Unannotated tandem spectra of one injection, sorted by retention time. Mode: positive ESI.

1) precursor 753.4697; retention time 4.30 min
102.0664 12
117.0906 12
124.0803 18
131.0717 17
133.0859 100
144.0772 24
155.0964 16
166.0900 16
175.0959 7
177.1119 32
179.1161 6
188.1048 7
221.1377 17
223.1436 7
261.1277 6
265.1671 7
283.1749 8
327.2008 5
371.2222 6
375.1958 7
393.2112 6
459.2846 6
744.9594 10
745.4055 6
745.4566 9
747.4375 7
751.3740 7
753.4716 46

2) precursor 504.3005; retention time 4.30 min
102.0664 12
124.0801 15
133.0860 79
134.0914 7
144.0755 10
146.0929 22
155.0981 41
166.0903 14
168.1060 16
177.1122 100
188.1020 15
199.1254 24
209.1051 8
210.1152 14
219.1232 7
221.1380 50
229.0972 7
232.1298 9
243.1513 13
254.1420 7
265.1642 17
309.1909 8
333.1819 12
345.1462 40
346.1469 10
348.1313 41
349.1332 8
502.2167 8

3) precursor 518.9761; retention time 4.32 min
102.0670 15
111.0716 8
117.0910 8
124.0806 18
133.0859 93
134.0898 6
144.0770 6
146.0941 19
155.0988 47
166.0896 14
168.1065 12
175.0936 7
176.0991 5
177.1120 100
178.1145 7
188.1028 7
190.1203 6
199.1244 37
210.1187 9
221.1377 48
232.1271 11
243.1511 28
265.1643 16
276.1548 7
309.1904 6
353.2176 5
397.2382 5
503.3083 5

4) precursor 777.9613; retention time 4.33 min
102.0648 19
122.0621 13
124.0798 11
133.0859 100
134.0906 15
144.0773 25
146.0946 18
155.0725 10
155.0990 17
166.0905 21
175.0960 11
177.1127 74
188.1016 23
199.0938 9
219.1237 9
220.1311 9
221.1365 54
265.1619 19
283.1794 9
331.1740 13
371.2279 11
441.2673 17
547.3216 12
767.4799 9
767.9826 9
775.4816 65
775.9830 32
777.9569 64

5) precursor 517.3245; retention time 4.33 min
102.0662 35
124.0794 20
125.0880 5
133.0859 69
144.0759 6
146.0945 28
155.0986 29
161.1195 7
168.1067 21
175.0947 8
177.1115 100
178.1126 12
188.1059 9
199.1249 43
210.1152 11
219.1216 5
221.1382 38
232.1314 7
243.1516 22
254.1421 12
263.1449 5
265.1647 10
271.1395 5
287.1768 6
309.1913 8
327.2034 12
397.2440 5
460.2841 7

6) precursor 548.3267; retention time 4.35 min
102.0675 16
111.0752 11
117.0931 8
124.0797 24
131.0692 9
133.0860 100
144.0765 32
146.0935 26
155.0989 32
166.0889 41
175.0980 8
177.1121 84
188.1024 24
199.1246 38
210.1155 32
221.1375 64
232.1279 27
243.1509 29
254.1424 18
256.1627 8
265.1625 35
276.1554 27
287.1747 9
309.1918 14
353.2134 18
397.2419 8
437.2289 10
485.2931 10

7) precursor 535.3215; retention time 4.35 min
102.0675 21
111.0719 5
124.0799 25
133.0857 88
134.0886 7
144.0770 5
146.0935 20
155.0984 48
166.0894 9
168.1074 12
175.0955 6
177.1120 100
178.1148 6
188.1023 5
190.1191 6
199.1252 52
210.1155 8
221.1384 68
222.1404 5
232.1288 5
243.1516 22
254.1424 6
263.1472 5
265.1629 21
276.1575 5
309.1882 7
353.2125 6
503.3030 4

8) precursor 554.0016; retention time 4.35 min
102.0672 16
124.0808 22
131.0681 10
133.0862 71
144.0773 20
146.0937 17
155.0991 19
166.0892 16
168.1064 7
175.0975 12
177.1115 100
178.1161 7
188.1018 17
199.1263 35
210.1158 8
221.1383 46
232.1291 19
243.1516 13
254.1420 13
265.1638 26
276.1531 14
279.8182 7
309.1928 12
323.8477 8
353.2147 6
525.2852 7
548.3287 11
548.6589 7

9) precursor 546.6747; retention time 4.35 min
102.0666 19
124.0810 13
131.0707 12
133.0853 87
134.0886 7
144.0773 7
146.0932 15
155.0989 45
166.0894 19
168.1087 13
175.0958 7
177.1118 100
178.1140 10
188.1023 16
199.1257 37
210.1153 11
221.1377 61
232.1277 18
243.1508 26
254.1435 8
265.1634 20
276.1565 9
287.1729 4
298.1707 8
309.1919 8
353.2142 8
397.2446 8
525.2958 5

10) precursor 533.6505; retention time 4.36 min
102.0673 19
111.0721 6
124.0791 18
133.0860 79
134.0887 8
146.0940 21
155.0995 55
164.1053 5
166.0883 6
168.1078 9
175.0966 5
177.1125 100
178.1158 8
188.1001 6
190.1186 5
199.1256 47
212.1344 6
221.1384 56
222.1412 5
243.1522 30
254.1442 9
265.1649 17
287.1436 5
301.1540 5
309.1908 8
397.2388 8
459.2787 5
485.2963 6

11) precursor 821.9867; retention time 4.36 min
102.0671 14
117.0899 11
118.0906 9
124.0786 25
131.0669 12
133.0859 100
134.0884 12
144.0757 25
146.0926 15
155.0987 15
166.0905 13
175.0969 13
177.1121 56
178.1148 12
188.1040 16
221.1393 16
265.1627 18
283.1747 12
301.1509 12
309.1876 9
327.2061 9
371.2282 14
423.1697 12
552.3111 8
591.3141 13
819.5082 24
820.0101 18
821.9851 36

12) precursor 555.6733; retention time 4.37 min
102.0674 29
117.0888 9
124.0802 16
131.0692 8
133.0856 100
144.0768 19
146.0939 16
155.0979 23
161.1191 8
166.0904 19
168.1080 11
177.1122 97
178.1141 12
188.1028 20
199.1259 30
210.1172 16
221.1376 70
232.1300 18
243.1504 35
244.1517 8
254.1423 29
265.1644 29
270.8395 8
276.1533 9
287.1706 11
309.1901 16
353.2141 9
437.2389 8

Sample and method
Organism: Homo sapiens
Acquired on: maXis
Study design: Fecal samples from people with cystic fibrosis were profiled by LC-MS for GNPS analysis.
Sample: material: feces; clinical group: cystic fibrosis
Project: CF Fecal study
Tags: cystic fibrosis, fecal
